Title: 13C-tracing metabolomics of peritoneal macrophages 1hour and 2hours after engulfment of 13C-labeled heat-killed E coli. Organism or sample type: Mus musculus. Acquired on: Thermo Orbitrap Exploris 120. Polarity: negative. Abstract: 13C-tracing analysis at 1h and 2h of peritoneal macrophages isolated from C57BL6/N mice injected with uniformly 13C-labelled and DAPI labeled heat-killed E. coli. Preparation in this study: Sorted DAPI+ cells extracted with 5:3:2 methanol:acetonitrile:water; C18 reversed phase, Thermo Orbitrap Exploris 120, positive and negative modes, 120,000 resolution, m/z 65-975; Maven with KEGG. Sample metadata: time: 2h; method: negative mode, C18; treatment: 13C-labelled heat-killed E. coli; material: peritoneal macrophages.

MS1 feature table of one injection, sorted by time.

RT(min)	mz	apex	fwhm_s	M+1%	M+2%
1.90	534.984	2.9e5	2	-	-
1.90	239.067	2.2e5	2	-	-
1.90	506.990	1.7e5	1	-	-
1.90	283.137	1.6e5	1	-	-
1.90	287.223	1.5e5	4	-	-
1.90	351.217	1.4e5	2	-	-
1.90	442.994	1.0e5	1	-	-
1.90	332.174	9.7e4	2	-	-
1.90	412.171	7.0e4	3	-	-
1.91	138.020	3.4e5	3	-	-
1.91	371.207	8.1e4	4	-	-
1.91	741.275	7.4e4	1	-	-
1.91	162.104	7.3e4	7	-	-
1.91	329.197	1.4e5	2	-	-
1.91	256.192	1.3e5	2	-	-
1.91	271.155	1.3e5	6	-	-
1.91	287.186	9.8e4	4	-	-
1.91	406.271	6.9e4	4	-	-
1.91	289.129	5.7e4	2	-	-
1.92	282.208	4.0e5	2	-	-
1.92	601.323	2.6e5	2	45	-
1.92	223.118	2.5e5	10	-	-
1.92	257.133	2.1e5	8	-	-
1.92	174.887	9.9e4	12	-	-
1.92	331.176	7.9e4	10	-	-
1.92	449.130	6.8e4	5	-	-
1.92	299.081	5.9e4	2	-	-
1.92	259.119	5.5e4	2	-	-
1.92	169.087	2.3e5	5	-	-
1.92	619.289	2.0e5	1	-	-
1.92	94.981	1.5e5	8	-	-
1.92	391.234	7.1e4	2	-	-
1.92	401.218	7.0e4	2	-	-
1.92	513.237	5.9e4	5	-	-
1.92	80.917	5.1e5	31	-	-
1.92	129.092	3.5e5	4	-	-
1.92	194.987	3.5e5	2	-	-
1.92	307.159	2.9e5	2	-	-
1.92	197.808	2.8e5	5	-	-
1.92	208.109	2.3e5	7	-	-
1.92	309.153	2.1e5	2	-	-
1.92	195.811	1.9e5	5	-	-
1.92	255.160	1.7e5	8	-	-
1.92	150.002	1.6e5	2	-	-
1.92	199.805	1.3e5	6	-	-
1.92	289.070	9.9e4	7	-	-
1.92	389.323	8.7e4	2	-	-
1.92	269.103	8.5e4	2	-	-
1.92	205.107	7.4e4	2	-	-
1.92	140.986	6.8e4	12	-	-
1.92	168.030	6.6e4	2	-	-
1.92	153.092	5.4e4	2	-	-
1.93	355.112	1.9e5	2	-	-
1.93	365.140	1.7e5	2	-	-
1.93	323.107	1.6e5	2	-	-
1.93	255.822	1.4e5	6	-	-
1.93	177.092	1.4e5	2	-	-
1.93	333.136	1.3e5	1	-	-
1.93	359.262	1.0e5	12	-	-
1.93	357.108	9.2e4	2	-	-
1.93	355.195	8.9e4	4	-	-
1.93	223.125	7.7e4	6	-	-
1.93	266.147	7.6e4	1	-	-
1.93	128.010	6.9e4	9	-	-
1.93	285.066	6.2e4	9	-	-
1.93	641.091	5.7e4	12	-	-
1.93	954.510	5.1e4	1	-	-
1.93	582.378	1.8e5	8	-	-
1.93	351.217	1.3e5	1	-	-
1.93	425.071	1.1e5	9	-	-
1.93	419.021	1.1e5	2	-	-
1.93	219.088	8.6e4	5	-	-
1.93	383.044	8.6e4	1	-	-
1.93	382.131	7.3e4	2	-	-
1.93	391.197	6.7e4	10	-	-
1.93	271.228	6.3e4	5	-	-
1.93	705.425	6.3e4	1	-	-
1.93	301.202	6.2e4	8	-	-
1.93	425.240	6.0e4	3	-	-
1.93	761.581	5.3e4	2	-	-
1.94	277.144	3.3e5	2	-	-
1.94	429.050	1.4e5	2	-	-
1.94	389.326	1.1e5	2	-	-
1.94	389.237	1.1e5	14	-	-
1.94	305.033	8.3e4	10	-	-
1.94	568.362	3.0e5	10	36	-
1.94	501.111	1.1e5	11	-	-
1.94	321.174	1.1e5	2	-	-
1.94	375.314	7.0e4	2	-	-
1.94	519.354	6.8e4	2	-	-
1.94	389.182	6.4e4	8	-	-
1.95	555.273	2.1e5	1	-	-
1.95	543.445	1.8e5	2	-	-
1.95	492.127	1.4e5	5	-	-
1.95	415.234	1.4e5	2	-	-
1.95	375.203	7.1e4	7	-	-
1.95	239.095	6.5e4	3	-	-
1.95	558.333	6.1e4	3	-	-
1.95	403.198	5.9e4	1	-	-
1.95	257.176	3.5e5	3	16	-
1.95	323.169	2.5e5	3	-	-
1.95	118.016	7.2e4	5	-	-
1.95	269.212	6.6e4	4	-	-
1.95	295.228	6.5e4	6	-	-
1.95	373.278	5.7e4	3	-	-
1.96	369.127	4.7e5	2	16	33
1.96	379.156	4.0e5	2	23	-
1.96	165.056	3.6e5	2	-	-
1.96	719.442	2.5e5	2	48	-
1.96	411.094	2.4e5	2	-	-
1.96	695.350	1.5e5	2	-	-
1.96	645.327	1.1e5	1	-	-
1.96	396.146	1.1e5	3	-	-
1.96	183.012	1.0e5	3	-	-
1.96	77.792	8.3e4	2	-	-
1.96	503.108	7.3e4	6	-	-
1.96	726.545	5.3e4	2	-	-
1.96	393.224	5.2e4	2	-	-
1.96	451.086	1.4e5	2	-	-
1.96	153.869	1.3e5	11	-	-
1.96	155.866	1.0e5	11	-	-
1.96	343.213	4.4e5	2	-	-
1.96	270.208	4.4e5	2	17	-
1.96	236.105	4.3e5	2	-	-
1.96	221.155	2.8e5	2	-	-
1.96	375.278	2.3e5	4	-	-
1.96	490.130	1.3e5	7	-	-
1.96	356.172	1.2e5	2	-	-
1.96	952.518	8.3e4	2	-	-
1.96	404.256	8.1e4	4	-	-
1.96	183.103	6.5e4	4	-	-
1.97	305.216	5.3e5	2	-	-
1.97	420.154	3.0e5	1	-	-
1.97	152.035	1.5e5	2	-	-
1.97	371.084	1.1e5	14	-	-
1.97	463.161	1.0e5	2	-	-
1.97	417.155	8.1e4	2	-	-
1.97	97.328	7.3e4	3	-	-
1.97	307.200	6.5e4	3	-	-
1.97	367.167	6.0e4	4	-	-
1.97	401.302	4.1e5	2	20	-
1.97	284.223	2.4e5	2	-	-
1.97	291.160	1.6e5	2	-	-
1.97	93.001	1.4e5	11	-	-
1.97	341.180	1.2e5	1	-	-
1.97	305.082	1.1e5	2	-	-
1.97	343.071	9.7e4	11	-	-
1.97	465.253	7.4e4	2	-	-
1.97	357.210	7.3e4	7	-	-
1.97	313.202	6.5e4	1	-	-
1.97	497.168	6.4e4	2	-	-
1.97	243.124	6.1e4	2	-	-
1.98	83.025	2.3e5	2	-	-
1.98	325.668	1.2e5	2	-	-
1.98	112.999	1.1e5	28	-	-
1.98	161.914	1.0e5	9	-	-
1.98	135.945	8.1e4	9	-	-
1.98	391.234	7.1e4	4	-	-
1.98	387.287	4.8e5	2	27	-
1.98	393.172	3.8e5	2	-	-
1.98	375.309	2.5e5	6	-	-
1.98	651.376	1.9e5	1	-	-
1.98	160.936	1.8e5	23	-	-
1.98	665.356	1.6e5	2	-	-
1.98	327.218	1.3e5	5	-	-
1.98	115.921	1.3e5	8	-	-
1.98	297.244	1.2e5	12	-	-
1.98	93.824	1.2e5	6	-	-
1.98	673.358	1.0e5	2	-	-
1.98	81.296	8.7e4	1	-	-
1.98	611.384	6.5e4	3	-	-
1.99	383.143	3.8e5	2	24	41
1.99	733.457	3.3e5	2	58	-
1.99	405.268	2.9e5	19	-	-
1.99	963.407	2.8e5	2	37	-
1.99	425.110	2.5e5	2	-	-
1.99	337.184	2.2e5	2	-	-
1.99	216.854	1.8e5	7	-	-
1.99	335.190	1.7e5	2	-	-
1.99	228.169	1.4e5	2	-	-
1.99	410.162	1.2e5	2	-	-
1.99	297.047	1.1e5	3	-	-
1.99	837.548	7.9e4	2	-	-
1.99	509.289	4.1e5	1	-	-
1.99	709.366	1.5e5	2	-	-
1.99	269.176	1.3e5	6	-	-
1.99	387.239	7.6e4	2	-	-
1.99	583.381	7.5e4	9	-	-
1.99	125.900	7.4e4	4	-	-
2.00	323.190	5.0e5	1	-	-
2.00	332.174	4.2e5	3	55	-
2.00	497.129	2.0e5	10	-	-
2.00	221.067	8.9e4	4	-	-
2.00	329.234	4.7e5	2	-	-
2.00	289.054	2.3e5	1	-	-
2.00	144.923	9.2e4	18	-	-
2.00	499.126	8.7e4	12	-	-
2.01	311.117	4.2e5	14	-	-
2.01	341.044	3.9e5	3	-	-
2.01	485.279	3.4e5	1	-	-
